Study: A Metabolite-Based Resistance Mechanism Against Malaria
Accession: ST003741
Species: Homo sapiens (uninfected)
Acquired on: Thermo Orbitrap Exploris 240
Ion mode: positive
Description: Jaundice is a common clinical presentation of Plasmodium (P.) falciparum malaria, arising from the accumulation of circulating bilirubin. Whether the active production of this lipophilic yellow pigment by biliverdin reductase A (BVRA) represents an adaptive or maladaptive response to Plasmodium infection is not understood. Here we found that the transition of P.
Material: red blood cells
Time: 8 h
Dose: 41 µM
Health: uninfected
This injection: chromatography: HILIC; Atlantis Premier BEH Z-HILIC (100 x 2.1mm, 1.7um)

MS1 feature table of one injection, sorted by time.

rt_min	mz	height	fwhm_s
6.30	100.1118	1.5e5	44
6.32	174.1122	2.0e5	8
6.32	176.1232	1.5e5	7
6.32	166.0859	1.1e5	15
6.32	172.0941	7.5e4	9
6.36	146.1134	2.9e5	5
6.36	146.1220	1.8e5	11
6.36	146.1228	1.3e5	4
6.38	194.1171	4.2e5	7
6.43	251.0692	2.7e5	12
6.43	188.1232	1.1e5	9
6.43	87.0438	1.1e5	12
6.44	113.1071	3.0e5	32
6.46	146.1120	1.8e5	5
6.46	188.1333	8.3e4	10
6.47	214.1434	1.6e5	20
6.47	184.1329	1.4e5	10
6.47	241.1460	1.1e5	24
6.50	72.0806	1.7e5	6
6.50	64.0156	7.8e4	21
6.52	184.9852	2.7e5	18
6.55	113.1071	3.3e5	6
6.57	88.0754	2.4e5	10
6.58	194.1171	4.9e5	12
6.58	167.0125	6.7e4	82
6.60	83.0602	2.2e5	82
6.61	232.1095	4.0e5	9
6.63	194.1171	5.0e5	7
6.63	72.0806	1.8e5	6
6.63	115.0863	8.1e4	22
6.64	186.9806	1.3e5	113
6.64	158.1172	1.2e5	12
6.66	86.0962	1.4e5	61
6.66	388.3163	6.8e4	26
6.67	113.1071	3.2e5	7
6.67	115.1227	2.1e5	31
6.69	176.1307	2.5e5	4
6.69	75.0996	2.1e5	36
6.69	374.3006	1.2e5	54
6.69	494.8107	1.1e5	6
6.69	375.3210	1.0e5	25
6.71	175.1437	1.9e5	6
6.71	242.1515	1.3e5	82
6.71	168.1128	8.5e4	11
6.72	167.1539	1.0e5	51
6.74	278.1163	4.1e5	10
6.74	172.1329	1.6e5	19
6.74	203.2225	1.3e5	5
6.74	241.1478	1.1e5	29
6.74	212.1059	1.0e5	17
6.75	194.1171	3.9e5	14
6.75	174.0134	7.5e4	7
6.75	243.1582	6.8e4	41
6.77	76.0391	1.3e5	117
6.77	189.9873	8.3e4	8
6.77	217.1542	8.2e4	8
6.80	276.1548	3.5e5	14
6.80	168.0685	2.4e5	27
6.81	113.1071	2.8e5	10
6.81	310.0616	8.8e4	9
6.81	708.5099	7.2e4	23
6.83	132.1016	5.8e5	5
6.83	88.0754	3.9e5	13
6.83	160.0919	1.2e5	4
6.83	148.0965	1.1e5	11
6.83	202.0529	9.1e4	10
6.84	118.0879	2.1e5	6
6.84	182.1171	1.6e5	6
6.86	146.1649	1.4e5	16
6.86	166.0859	9.3e4	39
6.86	220.0109	6.9e4	8
6.86	447.3419	6.7e4	9
6.87	203.2226	2.9e5	8
6.87	185.9830	2.8e5	83
6.87	228.1954	1.1e5	39
6.87	588.2110	9.5e4	15
6.89	104.0703	2.2e5	12
6.89	122.0994	1.4e5	11
6.89	190.9790	8.5e4	60
6.91	230.1131	1.7e5	10
6.91	118.0888	9.0e4	5
6.91	225.1262	6.2e4	55
6.92	195.1224	3.2e5	15
6.92	200.1212	1.9e5	12
6.94	175.1154	3.6e5	4
6.95	204.1337	5.6e5	11
6.95	88.0754	4.4e5	8
6.95	203.1312	1.3e5	7
6.95	204.1032	1.2e5	7
6.97	218.1495	5.4e5	10
6.97	171.1489	2.3e5	47
6.97	203.1460	1.7e5	7
6.97	79.0210	1.6e5	16
6.97	184.1328	1.5e5	13
6.97	362.2278	1.2e5	6
6.98	194.1171	4.8e5	6
6.98	172.1329	3.2e5	13
6.98	115.1227	2.2e5	19
6.98	90.0547	1.6e5	42
6.98	221.0917	1.1e5	12
7.00	113.1071	3.9e5	17
7.00	225.1206	1.6e5	7
7.00	100.0755	1.2e5	11
7.01	194.1383	2.7e5	12
7.01	185.1281	1.5e5	7
7.01	106.0860	1.4e5	19
7.01	241.0945	8.2e4	8
7.06	175.1437	4.0e5	10
7.06	241.1477	1.3e5	6
7.09	196.0940	1.6e5	9
7.09	212.0680	8.8e4	10
7.11	146.0809	5.0e5	5
7.11	120.0838	3.8e5	9
7.11	158.0921	2.4e5	6
7.11	146.1649	2.0e5	10
7.11	170.9695	1.9e5	8
7.11	237.0866	7.3e4	12
7.11	731.2384	6.3e4	6
7.12	74.0784	6.0e5	8
7.12	283.1318	8.8e4	8
7.12	176.0081	7.0e4	8
7.12	261.1302	6.5e4	33
7.14	278.1164	2.2e5	10
7.14	174.1143	2.1e5	6
7.14	160.0342	1.5e5	7
7.14	186.9434	1.1e5	8
7.14	316.0722	8.4e4	6
7.14	174.1175	7.3e4	7
7.15	601.3179	8.8e4	7
7.17	263.1361	6.3e4	25
7.18	228.1590	8.6e4	10
7.20	146.1649	2.5e5	7
7.20	241.1465	1.1e5	18
7.21	188.1277	5.8e5	9
7.23	194.1172	5.1e5	17
7.23	88.0754	3.0e5	10
7.24	170.1171	6.4e5	7
7.24	139.1227	3.2e5	82
7.24	115.1227	3.1e5	6
7.24	64.0156	2.1e5	30
7.24	114.0911	1.2e5	58
7.26	75.0996	3.6e5	26
7.26	240.1801	1.4e5	19
7.28	113.1070	3.9e5	7
7.28	84.9110	3.3e5	3
7.28	284.2062	1.2e5	70
7.28	217.1041	9.7e4	30
7.28	190.1433	9.5e4	7
7.28	166.0858	8.7e4	4
7.28	157.1333	7.7e4	23
7.29	132.1016	5.2e5	8
7.29	184.0940	5.2e5	5
7.29	86.9083	3.1e5	3
7.29	151.0962	7.5e4	87
7.31	162.1156	4.4e5	8
7.31	162.1192	9.6e4	6
7.32	163.1093	2.0e5	8
7.34	184.9851	3.1e5	57
7.34	171.1488	2.2e5	23
7.34	162.1179	2.1e5	7
7.34	102.0911	2.0e5	8
7.34	214.1433	9.2e4	8
7.34	162.1203	7.7e4	6
7.35	130.1587	3.5e5	89
7.35	195.1224	3.2e5	19
7.35	192.1226	1.5e5	12
7.35	104.1067	7.7e4	15
7.37	194.1171	5.3e5	8
7.37	117.1383	9.4e4	26
7.38	189.1229	1.5e5	10
7.38	182.1648	1.2e5	40
7.38	143.1540	1.0e5	42
7.38	165.0576	9.5e4	9
7.38	143.0812	6.1e4	8
7.40	215.1386	3.5e5	6
7.40	241.1467	8.2e4	21
7.40	69.0446	7.1e4	83
7.40	414.1671	7.1e4	6
7.41	305.1476	4.7e5	8
7.41	125.9375	1.9e5	8
7.41	184.1804	1.9e5	35
7.41	100.1118	1.5e5	7
7.43	113.1071	4.0e5	15
7.43	115.1227	3.2e5	13
7.43	88.0754	2.7e5	12
7.43	102.1275	1.7e5	21
7.43	144.1380	7.1e4	39
7.43	127.9349	6.3e4	9
7.45	146.1649	2.4e5	12
7.45	122.9238	1.3e5	4
7.45	144.9818	7.9e4	18
7.45	210.1961	7.3e4	38
7.45	258.8987	7.2e4	4
7.46	246.0159	5.1e5	10
7.46	246.1080	1.4e5	6
7.46	264.8439	6.1e4	4
7.48	79.9895	4.1e5	4
7.48	102.0911	3.4e5	5
7.48	85.0282	1.7e5	5
7.48	230.1513	1.4e5	5
7.48	166.0858	1.1e5	19
7.48	390.2589	1.1e5	4
7.49	233.0781	4.5e5	9
7.49	140.9945	3.8e5	5
7.49	323.2169	1.6e5	4
7.49	365.1563	8.9e4	17
7.49	694.6781	8.0e4	5
7.49	347.1823	6.9e4	12
7.49	371.2549	6.2e4	7
7.49	201.0650	6.0e4	5
7.51	162.1170	6.5e5	4
7.51	277.1042	5.6e5	9
7.51	190.1433	3.6e5	5
7.51	202.1433	3.3e5	9
7.51	165.0541	1.8e5	7
7.51	321.1303	1.7e5	13
7.51	284.0291	1.4e5	5
7.51	189.0519	1.3e5	9
7.51	289.1405	8.7e4	13
7.51	357.2393	8.0e4	8
7.51	459.3071	7.3e4	16
7.51	367.9903	7.0e4	4
7.51	415.2811	6.9e4	17
7.51	315.1561	6.7e4	9
7.52	188.1009	4.9e5	8
7.52	241.1476	7.8e4	11
7.52	401.2654	7.3e4	10
7.54	264.0125	1.6e5	12
7.60	405.2240	6.1e4	25
7.61	503.3333	6.7e4	25
7.63	300.0836	3.9e5	4
7.63	338.0394	1.8e5	4
7.63	259.9905	8.9e4	12
7.63	509.8757	6.6e4	14
7.64	230.0784	5.7e5	5
7.64	257.9924	5.6e5	12
7.64	425.9148	1.2e5	13
7.64	341.9536	1.0e5	12
7.66	190.9115	1.3e5	31
7.66	292.8335	9.1e4	7
7.66	354.8156	7.5e4	18
7.66	532.7010	7.4e4	11
7.66	360.8320	6.2e4	23
7.68	290.8382	3.5e5	10
7.68	182.0573	2.7e5	5
7.68	526.7561	1.9e5	22
7.68	206.8797	1.8e5	12
7.68	290.8327	1.3e5	10
7.68	206.8766	6.9e4	8
7.69	274.8728	4.5e5	29
7.69	144.1016	2.4e5	5
7.69	206.8918	2.1e5	9
7.69	270.8545	9.3e4	6
7.69	612.7154	7.0e4	7
7.69	290.8667	6.2e4	7
7.71	378.8038	5.2e5	9
7.71	60.3037	4.4e5	8
7.71	798.6095	3.6e5	8
7.71	442.7950	2.2e5	23
7.71	358.8339	2.0e5	25
7.71	126.9204	2.0e5	12
7.71	60.5257	1.9e5	7
7.71	797.6136	1.6e5	8
7.71	69.6328	1.5e5	7
7.71	276.8708	1.4e5	24
7.71	836.5937	1.2e5	10
7.71	448.7401	1.1e5	11
7.71	104.0703	1.1e5	8
7.71	444.7930	9.0e4	25
7.71	753.6320	8.2e4	10
7.71	839.0931	8.0e4	6
7.71	450.7377	7.2e4	9
7.71	114.8925	6.9e4	15
7.71	69.8548	6.8e4	7
7.71	378.8103	6.5e4	6
7.71	60.3032	6.4e4	7
7.71	879.0763	6.3e4	7
7.71	752.6328	6.1e4	6
7.72	714.6483	4.9e5	9
7.72	210.8816	4.3e5	10
7.72	837.5926	2.2e5	7
7.72	112.8954	2.1e5	17
7.72	280.8178	2.0e5	18
7.72	882.5710	1.9e5	8
7.72	292.8341	1.5e5	9
7.72	881.5733	1.3e5	7
7.72	72.7121	1.2e5	10
7.72	282.8153	1.2e5	13
7.72	166.9503	1.0e5	12
7.72	632.6856	9.7e4	7
7.72	78.9618	7.0e4	8
7.74	754.6306	8.9e4	10
7.75	565.7351	8.6e4	5
7.77	397.8129	1.8e5	6
7.77	481.7740	1.5e5	6
7.77	313.8519	1.1e5	5
7.78	132.1016	5.5e5	18
7.78	445.2917	6.5e4	11
7.81	277.1042	5.1e5	20
7.81	214.0836	3.0e5	7
7.81	610.7172	1.2e5	19
7.83	156.0419	1.4e5	30
7.83	528.7541	7.9e4	24
7.83	357.2395	6.9e4	20
7.83	203.1386	6.2e4	7
7.84	177.1311	6.2e5	11
7.84	132.1016	5.9e5	38
7.84	233.0781	4.4e5	20
7.86	72.0806	2.3e5	8
7.86	190.1434	1.4e5	9
7.86	129.1384	7.9e4	31
7.87	103.0387	1.5e5	7
7.87	315.1562	8.0e4	22
7.87	231.0989	6.3e4	21
7.89	616.1753	7.4e4	32
7.89	210.0887	7.1e4	24
7.91	194.1171	5.6e5	11
7.92	189.0520	1.8e5	22
7.92	182.0574	1.7e5	16
7.95	146.1649	6.3e5	30
7.95	202.1434	1.2e5	16
7.95	426.8212	6.6e4	19
7.97	266.1513	8.1e4	29
7.97	510.7824	6.3e4	13
7.98	166.0858	7.5e4	5
8.01	184.1804	2.1e5	32
8.01	146.1173	8.9e4	32
8.03	117.1384	1.2e5	30
8.03	264.8440	8.1e4	24
8.03	198.0636	7.0e4	29
8.04	190.9790	6.0e4	29
8.08	258.8989	9.7e4	23
8.09	188.1277	1.2e5	33
8.09	270.0847	7.5e4	7
8.11	69.0446	6.7e4	40
8.11	103.1227	6.7e4	29
8.12	293.0628	3.9e5	6
8.12	260.1059	1.8e5	10
8.12	324.0773	1.8e5	8
8.14	214.1046	6.0e4	15
8.15	368.2191	2.4e5	30
8.15	219.0261	6.1e4	11
8.18	72.0806	2.9e5	28
8.18	186.9806	1.4e5	29
8.18	494.8107	1.3e5	8
8.18	401.9041	9.1e4	14
8.18	275.0083	9.0e4	11
8.18	233.9817	8.7e4	8
8.18	470.8109	6.3e4	10
8.18	144.9819	6.2e4	28
8.20	185.9830	1.8e5	31
8.20	198.0523	1.1e5	10
8.20	385.9302	7.5e4	11
8.20	145.1697	6.9e4	31
8.22	214.0836	3.6e5	7
8.22	198.1097	2.1e5	6
8.22	210.1961	8.5e4	32
8.22	89.1071	6.6e4	21
8.22	144.1380	6.5e4	32
8.23	194.1172	5.1e5	9
8.23	184.9852	3.3e5	29
8.23	217.1043	9.8e4	15
8.25	307.1431	3.8e5	21
8.25	225.1264	6.6e4	30
8.26	115.1227	3.8e5	30
8.26	64.0156	1.8e5	29
8.26	240.1802	7.9e4	19
8.26	284.2062	6.4e4	22
8.28	118.0860	6.4e5	32
8.28	194.1172	5.8e5	4
8.28	130.1588	3.7e5	32
8.28	88.0755	2.7e5	42
8.28	112.8955	2.7e5	4
8.28	195.1225	2.4e5	34
8.28	182.1648	1.8e5	32
8.28	100.1118	1.6e5	32
8.28	114.0911	1.4e5	33
8.28	375.3212	1.3e5	4
8.28	143.1540	1.1e5	32
8.28	156.1492	8.9e4	31
8.28	97.0758	8.7e4	32
8.28	157.1332	8.5e4	32
8.28	231.1699	8.5e4	19
8.28	176.1228	8.2e4	10
8.28	114.8925	6.3e4	5
8.28	344.2273	6.2e4	29
8.29	113.1071	4.7e5	41
8.29	262.1281	3.8e5	4
8.29	160.0966	3.5e5	6
8.29	239.1485	2.8e5	30
8.29	168.0686	1.6e5	12
8.29	90.0911	1.3e5	40
8.29	256.1751	1.2e5	30
8.29	300.2011	1.1e5	32
8.29	204.1226	1.0e5	32
8.29	261.1305	9.9e4	12
8.29	122.0810	9.0e4	4
8.29	273.1383	8.1e4	5
8.29	654.1311	8.1e4	3
8.29	228.1954	7.9e4	27
